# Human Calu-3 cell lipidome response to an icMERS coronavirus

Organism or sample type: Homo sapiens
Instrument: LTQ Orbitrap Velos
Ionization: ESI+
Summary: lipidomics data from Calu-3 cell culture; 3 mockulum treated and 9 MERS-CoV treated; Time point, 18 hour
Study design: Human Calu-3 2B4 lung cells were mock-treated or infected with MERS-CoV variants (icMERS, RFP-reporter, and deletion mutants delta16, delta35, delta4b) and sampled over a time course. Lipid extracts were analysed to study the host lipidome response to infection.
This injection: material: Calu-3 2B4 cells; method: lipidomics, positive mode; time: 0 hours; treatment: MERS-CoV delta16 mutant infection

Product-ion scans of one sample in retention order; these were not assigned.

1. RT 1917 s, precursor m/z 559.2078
183.2175 90
195.1375 36
239.2112 83
342.0757 68
372.4474 40
447.4226 49
499.4425 999
500.4424 774
501.5446 38
503.4325 45
515.1783 41
517.6133 51
523.4144 64
540.5745 251
541.4833 488
542.3403 557
551.6714 47
553.5944 43

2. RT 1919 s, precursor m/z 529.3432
291.1611 10
295.2156 14
413.3543 11
417.3192 54
418.2687 23
429.3784 11
441.3123 14
444.3922 40
466.5224 19
469.4253 27
471.3476 18
473.3384 999
474.2584 28
485.4483 14
493.5613 10
511.3831 125
512.4265 25
519.9993 19

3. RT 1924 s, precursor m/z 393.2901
109.1355 91
113.1499 340
114.0555 240
148.9620 804
149.9627 631
150.9695 419
167.0346 152
167.9720 142
168.9726 99
261.2696 115
262.2318 115
263.2128 125
279.1721 178
280.2034 559
281.1571 999
357.3995 107
375.3858 623
376.3399 398

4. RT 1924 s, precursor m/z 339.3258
93.0701 94
95.0852 633
97.1008 332
99.0800 96
109.1010 606
111.1168 156
121.1012 290
123.1167 270
128.9536 229
135.1170 326
137.1336 101
149.1321 229
151.1488 86
165.1639 105
183.1754 103
303.3043 251
321.3136 187
339.3228 999

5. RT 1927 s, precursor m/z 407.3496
97.0884 32
111.0753 76
137.1794 44
151.0660 43
163.1862 34
165.0194 44
183.0161 158
237.2446 26
249.2246 41
277.2020 227
295.0944 999
307.3536 25
347.3394 40
349.4226 25
366.3753 27
371.4275 81
389.3714 489
390.3752 74

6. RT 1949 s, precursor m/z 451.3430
153.0745 45
165.0469 50
223.2393 57
261.3139 47
321.3794 50
329.2657 78
333.3062 87
377.4231 49
391.4051 172
392.4280 183
393.4558 66
395.3821 64
406.4153 66
408.7755 54
415.4421 85
416.3669 43
433.4187 999
434.4991 135

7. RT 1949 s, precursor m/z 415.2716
171.0055 36
172.0085 22
189.0158 79
190.0196 35
301.1409 192
302.1443 483
303.1471 125
415.2721 999

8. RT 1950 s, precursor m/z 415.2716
170.9679 41
177.0970 45
189.9093 42
229.1702 102
301.1425 446
302.1032 999
303.1996 402
305.1944 44
329.6530 41
397.2897 204
398.4141 78

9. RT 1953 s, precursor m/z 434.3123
167.8882 74
210.9668 46
265.2221 71
288.7972 67
321.0494 175
323.0255 621
325.0069 176
350.1063 181
361.3785 63
364.3405 45
374.4001 68
379.3903 53
390.7339 62
393.2734 49
399.2634 50
402.3726 55
416.4406 657
417.3722 999

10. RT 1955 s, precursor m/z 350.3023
112.8509 30
147.1618 27
164.9932 33
182.9998 28
320.2922 787
323.6523 26
347.2048 35
350.3053 999

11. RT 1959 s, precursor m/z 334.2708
123.0596 175
149.0430 184
163.8147 104
165.1136 101
168.0843 101
180.1985 100
192.1850 136
204.1710 276
206.1000 178
234.2012 78
250.2397 341
274.1378 302
288.2615 246
298.2523 101
315.0598 78
316.2185 999
317.2619 495
320.6839 283

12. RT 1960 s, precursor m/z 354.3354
87.9762 298
95.0786 55
98.1088 79
103.0080 617
137.1438 62
175.0754 274
192.2181 83
234.1994 52
239.2589 88
270.3145 336
285.0314 53
294.1916 67
295.2979 59
318.3593 220
319.3293 63
326.3515 561
336.4108 999
337.3490 112

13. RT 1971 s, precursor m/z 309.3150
81.0443 162
83.1163 148
95.0776 122
97.1254 170
111.1069 171
123.0461 184
184.0812 206
193.2005 106
198.1685 345
212.1332 247
225.0477 92
226.2551 251
240.2797 410
249.1453 154
251.2283 101
254.3052 270
291.2201 999
292.2816 121

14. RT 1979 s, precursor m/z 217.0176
61.0133 63
114.9759 137
129.0735 28
135.0904 46
147.1630 28
155.0410 844
156.1713 81
157.1944 324
157.9132 100
173.1840 999
175.1641 119
176.0127 33
188.9714 90
199.1908 900
200.0472 146

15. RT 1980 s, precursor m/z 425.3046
140.1665 34
219.2252 41
225.2126 43
233.1357 47
267.2874 60
285.3181 39
295.3202 64
309.2315 37
313.2793 76
323.3504 54
325.3154 46
337.3331 35
341.2622 274
365.3822 66
369.2574 999
370.3210 60
407.5012 402
408.4336 131

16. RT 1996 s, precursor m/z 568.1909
162.9935 19
355.1379 18
371.1225 386
435.3918 34
445.2241 21
483.3215 22
486.6795 15
503.1844 29
505.5640 17
507.4803 43
517.6226 20
519.1440 999
523.6328 25
524.5146 15
533.6833 15
549.5272 37
550.5522 74
551.5190 133

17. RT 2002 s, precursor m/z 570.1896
371.1892 82
372.2638 88
373.1156 210
483.4956 32
485.3188 71
495.4151 56
506.9752 48
508.4680 49
509.5147 369
510.4821 36
514.5402 45
521.2421 999
527.3925 95
535.5117 43
551.5629 123
552.4377 114
553.5412 200
561.8024 50

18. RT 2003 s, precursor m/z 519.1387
128.9528 220
176.0049 187
210.1856 447
227.2098 310
235.9796 175
249.7964 198
255.7967 171
260.7390 189
281.0487 277
299.0599 197
326.2692 165
364.2763 309
382.0532 203
435.7704 166
452.4148 173
463.9008 185
471.3294 185
476.3180 999

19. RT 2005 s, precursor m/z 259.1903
110.9502 31
126.1130 46
128.9800 535
138.0380 21
146.0767 36
146.9787 999
149.0267 26
171.1496 22
173.1562 50
199.0960 30
213.2525 22
217.1284 65
219.0322 23
221.2533 29
241.1860 509
242.2798 103
243.0605 27
245.2621 37

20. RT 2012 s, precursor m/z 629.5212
261.2544 6
363.2744 18
364.2798 5
388.2795 7
431.3366 188
461.3337 30
465.1946 6
475.3997 71
487.3992 25
500.4054 13
517.3974 344
543.4608 114
555.4571 10
556.4673 9
557.4733 16
599.5388 9
614.4990 21
629.5222 999

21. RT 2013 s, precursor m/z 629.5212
363.3275 40
364.3753 46
431.3439 170
461.3486 56
475.4278 164
476.4243 191
487.4335 53
500.5092 17
501.5387 31
517.4533 829
518.4602 999
543.4961 147
544.4487 17
558.5893 32
599.6031 25
611.5150 30
612.4894 25
615.6983 30

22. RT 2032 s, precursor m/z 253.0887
97.1094 60
136.9004 43
138.1176 44
150.9882 45
165.0926 52
168.9659 76
174.9942 76
177.1103 109
182.9886 45
193.0532 213
195.1103 103
197.1525 68
207.2591 54
209.0969 59
211.0133 426
217.1770 171
235.2453 999
236.2737 84

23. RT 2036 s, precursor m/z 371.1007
101.9664 18
110.9862 25
128.9489 122
146.9639 91
241.1798 103
259.1249 368
268.2429 23
295.0174 16
314.3452 78
315.3854 44
323.2477 19
324.3284 19
329.0296 47
334.3909 43
335.4000 24
352.3728 733
353.3669 999
355.0762 458

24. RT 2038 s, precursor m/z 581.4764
129.0540 16
184.1128 18
185.0963 192
341.3826 30
439.3053 15
469.4215 999
470.3597 114
493.5291 16
507.5978 37
520.2443 19
521.2389 29
522.7778 16
523.4594 43
524.5633 25
525.5179 23
536.7448 17
563.5310 128
564.6758 46

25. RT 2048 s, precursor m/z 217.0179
82.9076 92
129.0978 69
129.8742 79
138.0838 83
138.9911 74
140.1219 80
155.0850 492
157.1358 643
161.1299 127
173.0757 999
175.0815 78
199.1374 924
210.8000 28

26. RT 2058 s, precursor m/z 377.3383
149.0049 83
151.0422 100
169.1830 62
191.1508 68
237.1558 62
249.2583 94
285.2472 71
292.9220 107
317.2988 76
319.3247 380
321.2605 166
331.4007 188
332.1954 72
336.3302 69
341.4015 62
359.3248 999
360.3772 293
377.3364 836

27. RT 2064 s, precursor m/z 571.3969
202.9875 87
285.0385 451
304.3441 95
347.2016 144
377.7026 144
389.4277 91
415.0995 91
444.5112 96
477.4544 162
486.3496 180
511.1764 128
513.5239 165
515.5272 294
541.4241 95
553.4996 999
554.5614 416
562.8597 971
563.5126 191

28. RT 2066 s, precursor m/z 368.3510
116.9896 260
135.1104 348
147.1204 270
161.1018 366
175.2053 250
189.1987 295
203.1971 228
233.2689 348
243.2535 603
259.3150 215
273.2782 230
287.2500 404
309.3854 242
310.3378 652
313.3407 242
327.2515 315
351.4287 999
352.4344 470

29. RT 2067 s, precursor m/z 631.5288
363.2722 17
364.2776 19
431.3367 51
432.3396 152
433.3431 96
462.3335 14
475.3983 45
476.4030 134
477.4050 62
489.4066 16
517.3951 27
518.4003 213
519.4035 243
544.4661 38
545.4662 57
558.4739 17
616.5074 16
631.5295 999

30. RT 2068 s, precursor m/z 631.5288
364.3626 32
365.2120 34
431.3954 67
432.3591 130
433.3703 116
475.4857 39
476.4794 107
477.3962 62
488.4436 57
489.4548 68
517.4077 127
518.4021 744
519.3903 999
520.4055 45
544.4810 113
545.4622 149
601.5783 30
613.5586 51

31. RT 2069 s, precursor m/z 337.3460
81.0534 58
109.0748 85
111.0105 60
123.1352 73
125.1336 111
137.1348 114
151.1374 96
191.1157 48
193.1122 89
245.2899 109
253.3208 85
263.2809 68
275.2448 76
278.2575 78
291.2460 71
301.3356 80
319.3714 999
320.3934 76

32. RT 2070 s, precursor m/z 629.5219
363.2744 17
364.2819 7
388.2830 6
431.3369 200
444.3461 6
461.3352 28
475.3997 73
487.3994 27
500.4075 10
517.3975 375
543.4616 80
555.4628 6
556.4695 8
557.4768 10
614.4993 16
629.5225 999

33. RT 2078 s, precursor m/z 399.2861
129.0206 67
199.1188 76
215.2184 32
247.2165 32
255.2253 197
269.1111 31
271.2368 49
283.3033 39
287.3081 69
299.1974 656
337.3502 363
339.4063 73
341.1659 67
353.3889 182
355.3773 58
363.3185 29
371.4532 43
381.4524 999

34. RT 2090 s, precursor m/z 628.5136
364.3682 40
388.3330 10
431.4370 262
461.4534 61
475.4971 106
487.4937 91
500.5101 19
517.4739 999
518.4103 12
543.5356 177
557.5725 15
573.5240 15
599.5956 21
611.6215 13
614.5818 18

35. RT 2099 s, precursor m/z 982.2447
198.8505 13
339.9650 114
415.1524 14
418.3680 21
495.9557 18
577.5481 13
579.7225 13
580.3445 19
590.3414 13
608.2927 999
626.2426 500
895.6350 14
896.6700 43
897.5498 14
908.4030 13
924.0572 14
964.6300 50
965.2997 25

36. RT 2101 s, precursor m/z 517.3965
362.2779 78
363.2713 47
364.3137 216
377.3317 15
388.3760 28
390.2923 45
431.3331 999
432.3924 18
435.4474 15
443.3969 17
444.4623 26
445.4299 12
459.4640 17
461.3793 225
487.4239 386
499.5537 48
500.4924 16
502.5289 19

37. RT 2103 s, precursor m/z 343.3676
100.1023 516
136.0555 485
150.8674 529
196.2088 640
232.1693 999
240.2332 569
259.9529 434
305.2973 472
325.3229 515

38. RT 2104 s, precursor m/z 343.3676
136.8726 165
141.0609 82
175.1553 157
222.2461 174
240.2608 277
242.9843 76
259.2146 75
269.1151 105
275.2612 121
283.0551 138
289.1987 71
299.1837 213
301.2114 203
308.2098 109
315.2586 78
325.3663 999
326.2750 239
343.3685 516

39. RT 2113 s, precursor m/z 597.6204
214.1407 62
298.3426 467
299.3177 999
451.3965 121
458.5593 89
499.4314 101
512.3354 78
513.3813 75
521.5775 80
524.6161 67
535.2498 107
537.1503 65
539.5501 262
541.1183 138
562.6584 97
579.5118 410
580.6759 725
581.6066 173

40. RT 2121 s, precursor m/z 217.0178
128.9401 77
147.1497 42
155.1430 504
156.1550 104
157.0998 692
158.0883 272
159.0904 48
173.1081 999
175.1273 48
181.1414 55
199.2274 544

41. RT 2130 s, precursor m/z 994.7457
277.2801 480
278.2439 328
295.3099 456
296.2671 467
297.1966 325
351.2511 381
515.4236 241
517.5787 246
535.5238 318
536.5200 258
554.5082 296
628.6434 511
629.6142 839
639.2941 281
646.6895 498
647.6331 999
665.6677 237
977.0372 309

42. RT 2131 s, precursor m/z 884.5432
283.3363 206
623.6210 106
624.4506 647
716.6307 208
719.7676 121
760.7805 150
765.7869 314
782.6364 153
783.7207 114
797.6450 999
798.6594 126
823.4589 133
825.0411 341
825.7564 360
841.5321 123
848.2768 305
854.2175 184
866.6851 326

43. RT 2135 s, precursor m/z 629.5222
363.2763 20
364.2784 27
431.3369 201
432.3395 235
462.3376 34
475.4004 134
476.4018 122
488.4049 30
517.3979 290
518.4001 639
543.4620 62
544.4652 125
556.4579 23
557.4775 21
558.4849 16
574.4709 16
615.5040 42
629.5206 999

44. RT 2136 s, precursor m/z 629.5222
364.4411 22
365.4207 38
431.3706 100
432.3852 169
462.4451 35
475.4777 58
476.5642 59
487.4828 32
488.5060 58
517.5092 360
518.4872 999
519.5578 61
543.5906 63
544.5502 136
545.5651 28
600.7135 22
612.5016 30
613.4886 39

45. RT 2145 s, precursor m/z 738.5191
124.9996 21
184.0733 999
185.0768 252
186.0775 108

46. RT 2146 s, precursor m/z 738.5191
183.9812 999
184.9731 295
185.9588 119
438.4362 11
496.4515 11
497.4500 14
515.1821 24
597.6657 25
608.7325 17
653.1396 21
676.2090 11
679.5618 31
680.5091 21
694.2709 12
720.6039 60
721.5402 27

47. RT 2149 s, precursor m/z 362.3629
95.0799 262
146.9788 157
177.1268 301
193.1626 248
219.2525 329
220.0987 185
232.0447 265
236.2771 196
250.0424 161
275.1775 350
289.3108 275
302.3054 221
306.3711 266
307.0907 320
313.1646 226
320.1573 504
344.3912 580
345.2017 999

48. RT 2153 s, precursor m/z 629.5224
102.9743 6
128.9529 6
268.2263 5
308.1380 6
333.8046 6
363.2750 17
431.3365 187
458.9940 6
461.3337 22
475.3984 87
487.3992 25
500.4066 13
517.3969 346
543.4604 78
555.4568 8
570.3682 7
614.5054 18
629.5215 999

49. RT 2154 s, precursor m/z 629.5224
363.2961 17
364.2548 44
431.3989 235
461.4320 59
475.4029 71
476.4385 15
487.3975 58
500.5160 13
517.3997 999
518.4465 122
543.4741 165
544.6668 18
570.7766 15
573.5433 20
599.5631 30
611.4944 31
612.5505 29
614.8046 13

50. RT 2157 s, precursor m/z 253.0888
108.9882 62
151.0693 152
153.1414 41
165.1177 41
168.9932 92
169.9523 57
178.1783 66
192.9864 469
194.2153 52
195.0965 566
196.2276 69
197.2145 80
207.2117 88
208.1355 74
211.0211 513
217.1409 252
235.2285 999
236.1685 201

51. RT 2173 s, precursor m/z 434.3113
105.0437 353
125.0541 101
181.1504 123
213.0411 137
233.1778 177
235.1937 253
294.2960 129
311.1729 999
320.9449 173
322.9439 661
325.0002 143
374.4017 91
375.1959 295
376.3807 468
378.3841 101
391.1906 295
416.3258 858
417.3333 536

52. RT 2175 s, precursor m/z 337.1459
83.0836 54
95.0480 79
111.0114 103
123.0900 93
145.0271 96
149.1559 52
151.1190 178
169.1735 71
179.2047 70
181.0863 39
193.2189 116
245.1376 101
249.2977 42
277.0505 82
279.1476 102
301.3187 301
319.3544 999
320.2784 107

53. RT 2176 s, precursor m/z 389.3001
122.0770 62
139.0606 130
165.0482 80
180.2303 61
203.1841 93
217.1371 71
233.2602 87
305.1210 84
327.3150 112
329.1278 70
333.2781 183
347.1091 66
354.4399 89
361.3478 116
371.4268 999
372.3670 180
381.3461 69
387.4748 66

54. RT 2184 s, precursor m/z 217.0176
58.9705 47
111.1366 28
125.1173 12
128.9967 58
129.9443 20
145.1285 86
155.0157 326
157.1905 603
173.0904 660
176.0523 19
189.1183 84
199.0927 999
200.0933 28

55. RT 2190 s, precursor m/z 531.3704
323.2046 66
337.3995 110
377.3069 161
401.3936 63
446.1791 69
457.3646 84
459.8061 65
469.4463 74
470.5253 66
471.3759 294
473.3900 203
475.2951 190
485.3620 70
486.5215 161
488.4876 698
513.4615 999
514.4544 332
523.5185 76

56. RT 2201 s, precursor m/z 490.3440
150.1077 80
233.1573 84
337.3972 130
341.7646 179
355.2553 126
402.0851 138
404.9882 104
414.8734 88
416.5041 130
429.5166 75
433.4343 141
434.4495 165
448.7960 131
455.3085 252
472.4249 720
473.3811 999
481.4166 111
482.3861 131

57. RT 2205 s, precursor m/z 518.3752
305.1292 22
361.1925 766
417.2554 999
473.3174 419

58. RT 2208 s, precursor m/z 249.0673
109.0898 232
111.0725 146
123.0902 363
147.0518 380
149.0253 179
160.0612 309
161.1189 256
165.0447 476
173.0138 124
175.0807 235
176.0117 638
177.1338 117
189.0748 423
193.1252 122
203.9270 139
206.9561 517
221.2179 153
231.0967 999

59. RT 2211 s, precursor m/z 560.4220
441.2997 11
456.4600 11
473.3890 162
499.3741 992
500.4554 94
501.3920 20
502.4535 25
503.4990 21
504.2095 14
515.0551 15
515.6589 25
517.3887 999
518.4356 74
541.8152 45
542.4666 189
543.3342 49

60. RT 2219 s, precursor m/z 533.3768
165.1673 28
297.1813 28
336.3455 31
413.3102 34
417.2051 36
445.3678 44
449.1872 28
459.5511 114
472.6906 28
473.4692 999
474.4806 208
475.4517 75
489.7235 34
490.5702 41
514.7708 48
515.5508 569
516.4722 215
524.7736 100
